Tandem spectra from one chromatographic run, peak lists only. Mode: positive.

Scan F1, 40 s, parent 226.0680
226.0695 (100), 208.0971 (9), 207.1083 (13), 207.0432 (8), 192.0784 (12), 165.0700 (8), 163.0579 (30), 162.0538 (19), 158.9845 (8), 156.9809 (8), 150.0212 (8), 144.0526 (8), 137.0467 (8), 128.0693 (9), 126.0551 (32), 113.0376 (10), 108.0430 (24), 101.0585 (12)

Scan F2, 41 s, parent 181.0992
181.0977 (100), 179.0521 (3), 165.0785 (3), 164.0900 (2), 163.1169 (2), 163.0869 (30), 159.9672 (3), 153.0787 (2), 147.0599 (2), 141.9573 (1), 139.0519 (2), 136.0750 (5), 122.0488 (2), 121.0641 (4), 119.0680 (3), 105.0443 (2), 84.0837 (2)

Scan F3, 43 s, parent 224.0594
208.0909 (3), 207.0473 (5), 206.0858 (8), 206.0452 (12), 178.0875 (5), 169.1046 (3), 165.1242 (3), 165.0754 (3), 164.0361 (3), 163.0619 (13), 162.0557 (100), 149.0121 (3), 141.9581 (3), 137.1108 (3), 134.0630 (10), 94.0725 (3), 84.0382 (3), 82.0648 (3)

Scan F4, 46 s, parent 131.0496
131.0508 (19), 104.0626 (6), 103.0552 (100), 86.0953 (34)

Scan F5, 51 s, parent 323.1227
323.1208 (100), 321.1552 (6), 304.1105 (3), 295.0011 (4), 290.0330 (4), 286.1381 (3), 262.0486 (3), 251.9834 (4), 225.0286 (3), 186.0797 (4), 166.0849 (17), 160.0941 (6), 159.0128 (3), 142.0876 (4), 138.0149 (3), 120.0818 (8), 114.0481 (5), 112.0772 (3)

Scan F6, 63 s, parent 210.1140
210.1138 (100), 197.0603 (9), 196.0256 (7), 192.1364 (13), 191.0773 (6), 188.0589 (7), 185.9684 (7), 185.1033 (10), 182.1024 (17), 181.1000 (6), 165.0686 (7), 151.0881 (5), 137.0457 (6), 131.1187 (11), 127.0383 (12), 121.0267 (9), 103.0376 (8), 101.0615 (9)

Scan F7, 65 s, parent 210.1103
200.0655 (53), 198.9402 (32), 197.0630 (53), 192.0464 (61), 191.0844 (58), 175.1188 (31), 165.0717 (42), 163.0956 (34), 147.0637 (68), 130.0492 (53), 123.0418 (37), 110.0609 (100), 103.0720 (55), 103.0405 (81), 101.0603 (42), 84.0661 (53), 83.0489 (76)

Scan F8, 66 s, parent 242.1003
242.1024 (100), 239.0424 (2), 225.1255 (2), 224.0570 (5), 220.0240 (2), 209.0964 (2), 208.0939 (2), 198.0788 (2), 195.0872 (2), 182.0413 (4), 169.0955 (2), 153.0548 (4), 150.9919 (3), 141.1003 (5), 116.0757 (4), 116.0620 (2), 111.0565 (3), 108.0413 (3)

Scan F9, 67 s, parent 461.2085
443.1913 (5), 443.0025 (5), 399.1369 (8), 361.1907 (9), 332.2155 (6), 297.1133 (8), 291.9206 (8), 247.0226 (6), 243.0949 (14), 242.1000 (100), 233.1515 (5), 232.0564 (5), 213.1097 (7), 192.0059 (7), 174.9090 (5), 169.1370 (7), 95.0872 (8), 90.0566 (7)

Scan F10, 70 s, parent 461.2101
459.1833 (6), 444.1777 (5), 284.0656 (6), 283.1275 (5), 265.0609 (5), 258.0683 (5), 253.0661 (5), 249.0858 (8), 243.1101 (23), 242.1008 (100), 233.1556 (9), 232.0883 (6), 231.0919 (7), 224.0900 (16), 220.1189 (6), 205.1961 (6), 140.0708 (6), 112.0372 (7)

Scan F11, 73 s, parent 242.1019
242.1017 (100), 224.0353 (4), 223.1074 (4), 223.0819 (4), 220.0077 (3), 208.1192 (5), 200.1288 (4), 175.0920 (4), 167.0113 (4), 154.0933 (7), 153.0530 (6), 141.0198 (3), 140.0715 (4), 137.0205 (4), 126.0913 (4), 102.0613 (4), 100.0770 (4), 84.0499 (4)

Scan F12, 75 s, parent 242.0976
242.1007 (100), 239.9102 (4), 227.1137 (8), 226.0566 (8), 225.1316 (4), 223.1437 (7), 205.1368 (7), 196.1247 (4), 176.0272 (4), 153.0548 (6), 128.0214 (9), 123.0908 (10), 100.1134 (5), 100.0773 (5), 96.0817 (7)

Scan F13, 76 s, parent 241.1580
241.1590 (100), 183.1466 (15), 183.0462 (16), 180.0714 (12), 168.9805 (11), 162.1246 (13), 155.0054 (10), 153.0750 (19), 137.9655 (13), 133.0846 (15), 125.0812 (16), 119.0710 (28)

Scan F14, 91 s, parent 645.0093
645.0139 (100), 643.3589 (29), 600.9335 (17), 582.2467 (22), 507.9576 (18), 493.0619 (26), 445.0645 (23), 425.0858 (21), 385.0605 (20), 351.0441 (16), 311.0712 (21), 302.1543 (30), 291.1286 (17), 284.0526 (27), 274.9765 (20), 250.0915 (22), 248.9015 (16), 185.0137 (21)

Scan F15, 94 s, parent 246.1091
243.8171 (47), 222.9996 (64), 213.0091 (36), 204.9252 (35), 199.1838 (100), 199.0834 (36), 190.0562 (49), 187.0938 (49), 187.0502 (44), 166.0571 (62), 158.0605 (62), 154.1230 (47), 154.0164 (47), 132.1038 (53), 132.0422 (53), 130.0688 (35), 124.0368 (40), 116.0711 (71)

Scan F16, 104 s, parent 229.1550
229.1573 (100), 211.0964 (13), 200.1302 (9), 196.1205 (7), 186.9551 (7), 181.9510 (11), 180.0362 (6), 163.0945 (11), 161.0425 (8), 160.0447 (6), 138.1439 (8), 134.0120 (7), 126.0300 (6), 113.0688 (9), 111.0494 (9), 86.0974 (68), 83.0480 (7), 82.0749 (6)

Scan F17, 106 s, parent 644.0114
644.0154 (100), 517.9979 (7), 517.6533 (9), 462.0435 (10), 446.0540 (9), 434.0855 (8), 404.9163 (8), 401.4635 (7), 379.0013 (9), 344.0464 (14), 343.9182 (7), 341.1405 (7), 276.0430 (8), 235.0705 (7), 197.0533 (10), 185.0774 (7), 182.0707 (9), 150.1019 (7)

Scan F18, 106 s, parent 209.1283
209.1278 (100), 192.1062 (6), 191.1212 (13), 186.9663 (6), 164.1245 (9), 164.1051 (7), 150.1102 (14), 149.1101 (50), 129.0285 (7), 121.0761 (8), 81.0441 (9)

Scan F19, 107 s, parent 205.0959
205.0964 (9), 200.1428 (3), 189.0798 (11), 188.0714 (100), 181.1172 (6), 169.9354 (5), 159.0925 (9), 158.1528 (3), 149.1086 (3), 146.0605 (21), 144.0804 (3), 142.0678 (3), 133.0844 (5), 132.0783 (3), 128.0719 (3), 118.0688 (11), 117.0573 (3), 104.9515 (4)

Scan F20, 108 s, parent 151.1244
151.1254 (100), 146.0302 (5), 138.0242 (8), 132.0029 (6), 125.1108 (5), 80.9926 (7), 75.0430 (11)

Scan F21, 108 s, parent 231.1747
231.1729 (70), 213.1006 (6), 212.1307 (6), 194.0723 (6), 186.1614 (5), 186.1158 (6), 185.1622 (15), 185.1135 (5), 182.7935 (6), 166.1198 (11), 159.0834 (6), 151.0632 (6), 149.1344 (5), 138.0957 (7), 120.0839 (5), 101.0078 (6), 86.0966 (100), 76.0195 (5)

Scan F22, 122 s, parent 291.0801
289.1776 (27), 289.0880 (100), 275.1076 (14), 271.1089 (12), 249.0439 (7), 247.1080 (10), 247.0835 (10), 239.0780 (9), 177.0444 (11), 173.0451 (8), 172.0973 (10), 165.0558 (8), 161.0480 (7), 158.9758 (8), 144.0930 (7), 134.0582 (7), 131.0914 (7), 82.0712 (8)

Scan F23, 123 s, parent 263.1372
263.1363 (33), 261.1317 (100), 253.0439 (1), 249.7720 (1), 240.0946 (1), 220.7724 (1), 218.1088 (1), 216.1052 (2), 210.8339 (1), 193.0675 (2), 173.0630 (1), 149.0416 (2), 148.0623 (1), 142.0378 (1), 120.0904 (1), 105.0153 (1), 90.0596 (1), 87.0462 (1)

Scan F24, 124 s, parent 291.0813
291.0780 (38), 289.0909 (100), 273.1292 (5), 265.1019 (6), 257.0442 (7), 249.0483 (7), 247.1080 (5), 245.0955 (5), 236.1634 (4), 231.0839 (6), 221.0659 (8), 195.0552 (4), 177.0437 (11), 160.0545 (4), 130.0567 (7), 116.9633 (7), 116.0338 (4), 114.0576 (7)

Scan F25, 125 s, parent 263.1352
263.1365 (33), 261.2108 (1), 261.1321 (100), 253.1254 (1), 246.7958 (2), 245.1925 (1), 245.0928 (2), 220.9359 (1), 194.0238 (1), 193.0644 (2), 183.1236 (1), 163.0313 (1), 159.1013 (1), 144.0728 (2), 134.0991 (1), 129.0719 (1), 102.0549 (1), 86.0965 (3)

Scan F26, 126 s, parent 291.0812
291.0806 (36), 289.0897 (100), 265.0899 (8), 263.0518 (7), 246.1330 (7), 231.0828 (13), 211.0845 (8), 202.0773 (9), 195.0493 (7), 188.0700 (9), 186.0919 (15), 181.0867 (14), 178.0874 (10), 136.0830 (8), 130.0613 (10), 118.0793 (8), 104.9705 (7), 96.0480 (7)

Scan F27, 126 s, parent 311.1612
311.1593 (100), 309.1751 (17), 303.1340 (12), 294.1332 (13), 292.1133 (12), 281.1391 (14), 277.1507 (15), 275.0887 (18), 232.1275 (15), 212.0685 (15), 211.1074 (16), 195.1121 (15), 154.1250 (13), 152.1084 (14), 152.0750 (14), 118.0872 (16), 101.0603 (16), 85.0909 (13)

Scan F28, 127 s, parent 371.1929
371.1902 (100), 369.1909 (15), 336.1773 (6), 283.0908 (6), 253.1254 (7), 252.0948 (7), 237.1265 (7), 210.9116 (6), 209.1288 (6), 207.1190 (8), 205.1324 (7), 200.0780 (6), 199.1254 (5), 188.0738 (6), 146.0386 (5), 145.0509 (6), 111.0325 (7), 101.0596 (5)

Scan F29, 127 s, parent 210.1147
210.1115 (100), 203.0858 (6), 196.0626 (6), 194.1139 (5), 191.1470 (5), 181.1005 (6), 173.0699 (6), 167.9780 (5), 162.0338 (6), 161.0954 (6), 155.0735 (5), 146.0847 (5), 146.0604 (5), 136.0479 (4), 126.0679 (5), 113.9656 (4), 96.0450 (8), 84.9639 (7)

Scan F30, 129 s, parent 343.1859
343.1883 (100), 341.1815 (6), 325.1718 (10), 323.1903 (8), 277.0931 (7), 256.0527 (6), 254.1371 (7), 245.0279 (6), 243.1395 (7), 229.1579 (10), 213.0838 (9), 210.1321 (6), 182.0888 (8), 178.0610 (7), 171.0874 (6), 138.0913 (7), 112.0500 (8), 94.0749 (6)

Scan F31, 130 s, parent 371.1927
371.1923 (100), 369.1703 (9), 369.1086 (7), 352.1343 (3), 337.1223 (4), 311.1749 (4), 300.0875 (6), 283.1336 (8), 271.1461 (4), 262.1468 (3), 254.1025 (3), 225.1004 (3), 211.1197 (3), 209.1270 (3), 177.0709 (4), 171.0907 (3), 164.0777 (3), 109.1102 (3)

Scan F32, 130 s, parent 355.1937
355.1950 (100), 353.1772 (23), 353.1164 (14), 321.1471 (7), 282.0513 (8), 273.0968 (7), 267.1280 (8), 266.1437 (9), 255.0736 (7), 226.9614 (8), 191.0952 (9), 179.0551 (7), 170.0900 (7), 137.0297 (9), 130.0469 (7), 124.1152 (9), 120.0835 (10), 119.0909 (7)

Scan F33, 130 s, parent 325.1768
325.1749 (100), 323.1673 (38), 323.1166 (18), 306.1411 (13), 291.0857 (9), 277.0990 (10), 225.1242 (20), 211.1115 (10), 209.0911 (26), 182.0827 (34), 181.0917 (10), 164.0715 (38), 164.0387 (12), 136.0755 (17), 125.0726 (24), 122.0641 (11), 88.0695 (8), 84.0838 (13)

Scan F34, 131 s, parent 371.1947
371.1944 (100), 369.2317 (8), 369.1753 (10), 354.1706 (4), 353.2078 (4), 353.1771 (4), 352.1457 (6), 350.0966 (4), 311.1813 (4), 309.1752 (4), 270.1495 (4), 225.1315 (5), 224.1048 (4), 211.1174 (6), 203.1374 (4), 189.1079 (3), 183.0889 (4), 179.0903 (4)

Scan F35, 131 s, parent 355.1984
355.1953 (100), 338.1253 (14), 337.1813 (20), 337.1409 (11), 307.1242 (9), 291.1634 (11), 279.1406 (11), 261.1559 (11), 225.0819 (20), 197.1129 (10), 181.0928 (9), 166.0611 (13), 144.1383 (11), 139.0870 (9), 135.0547 (9), 119.0507 (13), 112.1079 (9), 96.0454 (12)

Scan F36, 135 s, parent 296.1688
285.1115 (22), 280.1246 (14), 279.1374 (15), 278.1049 (15), 272.7039 (16), 247.1011 (15), 245.0820 (14), 221.0765 (16), 215.0808 (15), 196.1121 (19), 187.1060 (16), 181.0504 (21), 166.0318 (14), 163.0780 (13), 136.0742 (100), 120.0802 (35), 118.0782 (20), 102.0561 (16)

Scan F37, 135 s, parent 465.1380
465.1356 (100), 463.2615 (6), 463.2194 (8), 463.1780 (13), 462.2070 (9), 339.8619 (8), 305.1640 (6), 302.0883 (7), 301.0850 (12), 298.1023 (7), 291.0737 (10), 283.1750 (9), 283.1042 (8), 239.0810 (7), 225.0876 (10), 133.0935 (7), 132.1059 (5), 127.0440 (7)

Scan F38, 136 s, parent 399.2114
399.2112 (100), 397.2154 (6), 397.1843 (6), 382.1976 (6), 361.6749 (6), 340.1292 (8), 339.8460 (7), 322.0975 (6), 321.1422 (6), 231.1109 (9), 222.1134 (6), 209.1322 (8), 208.1259 (6), 207.0968 (8), 189.1014 (7), 146.0680 (6), 133.9695 (6), 86.0985 (8)

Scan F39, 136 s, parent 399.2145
399.2146 (100), 397.2348 (6), 397.1573 (5), 383.1279 (8), 382.1841 (7), 381.1910 (5), 352.9027 (5), 345.1687 (6), 340.1284 (5), 333.0954 (5), 299.1603 (7), 270.1469 (5), 215.1417 (5), 195.0452 (5), 172.1031 (5), 146.0265 (7), 131.0375 (5), 95.0491 (5)

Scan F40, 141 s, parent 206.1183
206.1188 (100), 191.9068 (3), 188.0715 (13), 179.1561 (3), 174.0726 (5), 162.1305 (3), 162.0924 (4), 158.0829 (13), 150.0601 (17), 146.0648 (5), 145.0014 (2), 144.0827 (2), 142.9803 (2), 133.0331 (4), 122.1057 (2), 106.0466 (4), 104.0535 (8), 102.0545 (3)

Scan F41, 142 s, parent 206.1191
206.1174 (100), 201.1388 (2), 198.1065 (3), 197.2237 (2), 196.0294 (3), 187.1084 (3), 187.0778 (3), 158.0830 (13), 152.1061 (5), 152.0579 (3), 150.0605 (16), 149.0580 (4), 148.1059 (3), 147.0810 (4), 134.9687 (3), 133.0328 (7), 132.0418 (4), 126.0893 (4)

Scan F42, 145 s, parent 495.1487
495.1459 (100), 493.2472 (11), 493.1810 (9), 492.2805 (8), 492.1310 (13), 375.2024 (16), 267.1470 (10), 249.1025 (9), 242.0446 (7), 238.1087 (8), 237.0955 (7), 190.0563 (8), 184.0675 (10), 183.0788 (24), 180.1025 (13), 167.0849 (7), 158.1237 (9), 116.0704 (7)

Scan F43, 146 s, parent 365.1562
365.1563 (100), 363.1625 (18), 349.1391 (3), 347.1607 (2), 346.1381 (2), 343.2850 (2), 251.1435 (2), 226.1410 (2), 202.1414 (3), 183.0728 (2), 182.0795 (6), 177.0910 (2), 168.0777 (2), 165.0564 (2), 130.0841 (3), 120.0476 (2), 118.0932 (3), 101.0615 (2)

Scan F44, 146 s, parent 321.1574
321.1554 (100), 319.1622 (21), 280.1685 (7), 279.1420 (9), 250.1263 (8), 227.0711 (8), 221.1025 (29), 219.1143 (8), 203.0927 (39), 185.0775 (10), 183.0796 (15), 182.0808 (13), 181.0996 (12), 165.0992 (10), 164.0730 (19), 140.0644 (7), 135.0667 (12), 129.1048 (8)

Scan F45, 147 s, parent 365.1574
365.1573 (24), 363.1627 (100), 306.1592 (2), 305.1576 (17)

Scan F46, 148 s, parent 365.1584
365.1620 (10), 363.1627 (100), 306.1605 (2), 305.1577 (13)

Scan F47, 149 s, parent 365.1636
365.1658 (6), 363.1630 (100), 306.1612 (2), 305.1583 (14)

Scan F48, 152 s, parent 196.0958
196.0970 (100), 168.0714 (10), 161.0958 (8), 155.0467 (11), 154.0864 (8), 153.0645 (9), 151.1205 (6), 151.0934 (9), 150.1013 (10), 144.0441 (9), 140.0721 (20), 139.0818 (8), 137.0554 (9), 134.0965 (5), 133.0309 (9), 95.0581 (7), 84.0814 (6)

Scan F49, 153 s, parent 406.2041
406.2036 (100), 404.2892 (11), 404.2122 (23), 395.1693 (12), 389.2385 (12), 388.2094 (12), 387.1744 (13), 386.2009 (11), 386.1291 (12), 342.1554 (13), 317.1714 (11), 244.1666 (12), 243.1208 (12), 228.0298 (10), 207.0607 (15), 152.0596 (10), 103.1229 (13), 101.9838 (12)

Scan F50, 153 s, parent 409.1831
409.1834 (100), 407.1880 (11), 385.6650 (1), 365.1450 (1), 351.0924 (1), 299.0995 (1), 295.1090 (1), 292.1282 (1), 277.0937 (2), 272.0511 (1), 260.0989 (1), 231.1217 (1), 214.1011 (1), 210.1066 (1), 205.0924 (1), 200.1589 (1), 129.0541 (1), 109.0546 (1)

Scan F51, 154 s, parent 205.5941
189.0436 (10), 188.0420 (5), 183.0795 (100), 181.0399 (9), 164.0365 (5), 163.0586 (5), 163.0299 (41), 161.0663 (82), 158.1135 (5), 152.0615 (9), 148.0579 (25), 146.0228 (7), 145.0190 (10), 139.0519 (34), 126.0448 (18), 124.9914 (5), 123.1171 (5), 89.0601 (5)

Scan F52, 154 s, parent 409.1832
409.1844 (55), 407.1902 (100), 350.1823 (2), 349.1831 (14)

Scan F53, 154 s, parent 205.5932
189.0493 (8), 184.0812 (8), 183.1329 (5), 183.0797 (100), 181.0386 (11), 171.8678 (4), 163.0304 (18), 162.0679 (4), 161.0664 (69), 148.0584 (15), 145.0219 (18), 140.0589 (4), 139.0560 (13), 135.0914 (4), 130.0330 (6), 126.0441 (8), 124.9891 (4), 117.0439 (7)

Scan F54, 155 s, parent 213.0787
213.0780 (100), 205.0169 (20), 183.0748 (21), 182.0600 (18), 181.0352 (9), 178.9996 (12), 177.0608 (11), 176.1154 (9), 161.0647 (14), 160.0452 (50), 148.0369 (17), 147.0382 (42), 140.0480 (8), 138.0313 (8), 137.0959 (8), 136.1297 (9), 132.0344 (8), 129.0087 (8)

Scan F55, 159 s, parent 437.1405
437.1392 (100), 435.3025 (4), 435.2267 (18), 404.1566 (4), 394.2109 (5), 379.1160 (7), 349.1782 (4), 333.0614 (4), 325.1790 (4), 287.0846 (4), 277.1016 (4), 264.0941 (4), 247.0843 (5), 219.0965 (4), 212.0729 (4), 156.0734 (4), 129.1029 (4), 83.0563 (4)

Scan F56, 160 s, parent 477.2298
477.2296 (100), 475.2649 (4), 474.2204 (7), 462.2136 (4), 445.7378 (4), 415.2596 (3), 398.1676 (3), 377.2902 (3), 344.2050 (3), 336.0802 (3), 332.1340 (3), 327.8734 (3), 325.1685 (3), 272.0938 (3), 255.2655 (3), 168.0699 (4), 120.0841 (3), 89.0593 (3)

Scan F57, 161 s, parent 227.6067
225.0658 (8), 207.0544 (33), 206.0910 (9), 205.0919 (100), 204.9700 (5), 189.0450 (12), 189.0207 (6), 184.0805 (5), 183.0783 (33), 181.0374 (19), 163.0293 (31), 161.0645 (29), 145.0181 (17), 143.0036 (4), 139.0558 (22), 126.0462 (6), 124.9902 (4), 85.0659 (4)

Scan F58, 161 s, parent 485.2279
485.2245 (17), 453.2030 (6), 425.2345 (9), 424.2336 (36), 423.2272 (100), 415.2486 (7), 408.2010 (8), 363.2082 (9), 316.1753 (6), 307.1996 (8), 295.1551 (10), 290.1810 (5), 271.1790 (6), 251.0778 (5), 182.1191 (8), 181.1090 (6), 180.1029 (29), 122.0986 (5)

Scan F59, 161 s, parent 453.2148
453.2113 (44), 451.2152 (100), 394.2123 (2), 393.2094 (16)

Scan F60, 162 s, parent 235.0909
235.0920 (100), 213.0784 (17), 206.0918 (5), 205.0130 (18), 195.0571 (6), 183.0800 (14), 182.0634 (9), 178.9973 (7), 161.0681 (15), 160.0472 (19), 155.0466 (4), 148.0386 (8), 147.0376 (35), 146.0412 (14), 126.0434 (5), 125.0893 (4), 125.0291 (5), 89.0617 (8)

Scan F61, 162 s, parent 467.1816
467.1858 (100), 465.1961 (25), 425.1524 (5), 407.2192 (6), 407.1838 (4), 365.1543 (3), 349.1895 (7), 291.1083 (4), 251.0855 (7), 249.0397 (7), 247.0842 (3), 227.1101 (3), 207.0584 (6), 203.0208 (3), 189.0479 (5), 181.0997 (2), 177.0428 (3), 121.0278 (3)

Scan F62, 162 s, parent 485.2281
485.2273 (33), 483.1553 (15), 425.2344 (5), 424.2326 (29), 423.2283 (100), 408.2086 (6), 363.2032 (6), 350.1998 (9), 307.2034 (6), 296.1613 (7), 295.1557 (11), 294.1475 (7), 290.1691 (6), 257.1682 (5), 224.1075 (8), 182.1190 (7), 181.1115 (12), 180.1034 (37)

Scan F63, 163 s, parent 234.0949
234.0959 (100), 216.1148 (4), 208.0624 (4), 207.0551 (5), 206.0804 (4), 205.0892 (21), 205.0166 (5), 204.0823 (5), 196.0858 (6), 191.0535 (10), 183.0767 (22), 181.0419 (6), 168.0562 (6), 163.0252 (4), 161.0649 (45), 152.0607 (4), 146.0416 (10), 139.0535 (13)

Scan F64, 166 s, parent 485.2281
485.2278 (4), 483.2669 (33), 482.2660 (100), 481.2642 (3), 468.2206 (1), 467.2177 (7), 439.2257 (1), 424.2317 (4), 423.2279 (16), 408.2071 (2), 363.2078 (2), 350.1980 (2), 316.1786 (1), 295.1573 (2), 294.1505 (2), 181.1113 (1), 180.1023 (4)

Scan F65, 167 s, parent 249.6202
240.1095 (6), 233.0689 (37), 231.0547 (6), 227.1060 (100), 207.0550 (56), 206.0981 (6), 205.0915 (40), 189.0437 (23), 183.0789 (24), 181.0361 (9), 163.0300 (28), 161.0654 (18), 160.0573 (6), 152.0626 (6), 145.0183 (46), 142.0428 (6), 139.0512 (7), 89.0618 (10)

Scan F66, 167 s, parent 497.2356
497.2368 (42), 495.2413 (100), 438.2395 (4), 437.2375 (13)

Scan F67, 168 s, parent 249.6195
233.0703 (16), 227.1049 (100), 225.0692 (11), 207.0557 (41), 205.1771 (4), 205.0935 (33), 196.0872 (10), 189.0442 (15), 187.0299 (5), 183.0815 (21), 181.0368 (4), 174.0800 (5), 163.0304 (32), 161.0678 (37), 145.0184 (14), 139.0537 (8), 126.0473 (4), 89.0613 (5)

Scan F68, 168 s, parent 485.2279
485.2295 (3), 483.2677 (34), 482.2658 (100), 481.2629 (3), 467.2210 (5), 424.2326 (3), 423.2288 (11), 350.1982 (1), 295.1581 (2), 180.1024 (3), 103.0394 (1)

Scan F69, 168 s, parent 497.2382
497.2412 (9), 495.2417 (100), 438.2390 (3), 437.2362 (14)

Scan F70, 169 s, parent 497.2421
497.2411 (7), 495.2412 (100), 438.2392 (2), 437.2360 (12)

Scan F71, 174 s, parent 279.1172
279.1172 (100), 277.0890 (16), 251.0774 (27), 249.1178 (28), 249.0428 (16), 227.1052 (19), 225.0947 (17), 205.0937 (32), 204.0742 (27), 183.0781 (24), 182.0602 (25), 161.0658 (32), 147.0384 (45), 146.0413 (27), 138.0341 (17), 120.0809 (30), 116.9654 (18), 86.0953 (41)

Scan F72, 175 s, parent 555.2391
555.2410 (15), 553.2480 (100), 496.2438 (3), 495.2413 (15), 437.2367 (5)

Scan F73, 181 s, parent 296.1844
283.1767 (3), 221.1367 (6), 199.1313 (6), 177.1134 (37), 164.1045 (2), 155.0996 (22), 146.0947 (10), 134.0914 (4), 133.0861 (85), 131.0704 (2), 124.0822 (27), 111.0751 (7), 107.0677 (3), 102.0684 (31), 90.0631 (5), 89.0600 (100), 87.0441 (2), 80.0552 (22)

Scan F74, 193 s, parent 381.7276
374.2188 (7), 373.7170 (12), 373.2141 (51), 362.7268 (16), 362.2230 (14), 359.1827 (7), 254.1440 (13), 232.1297 (12), 221.1399 (16), 210.1175 (28), 188.1038 (39), 177.1131 (34), 166.0914 (47), 144.0779 (37), 134.0887 (6), 133.0862 (82), 89.0606 (100), 87.0455 (6)

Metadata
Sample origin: Homo sapiens
MS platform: maXis
Study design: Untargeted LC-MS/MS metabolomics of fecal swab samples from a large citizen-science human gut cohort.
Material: feces
Extract: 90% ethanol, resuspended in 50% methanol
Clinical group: healthy
Data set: AmericanGut3K dataset
Tags: Fecal
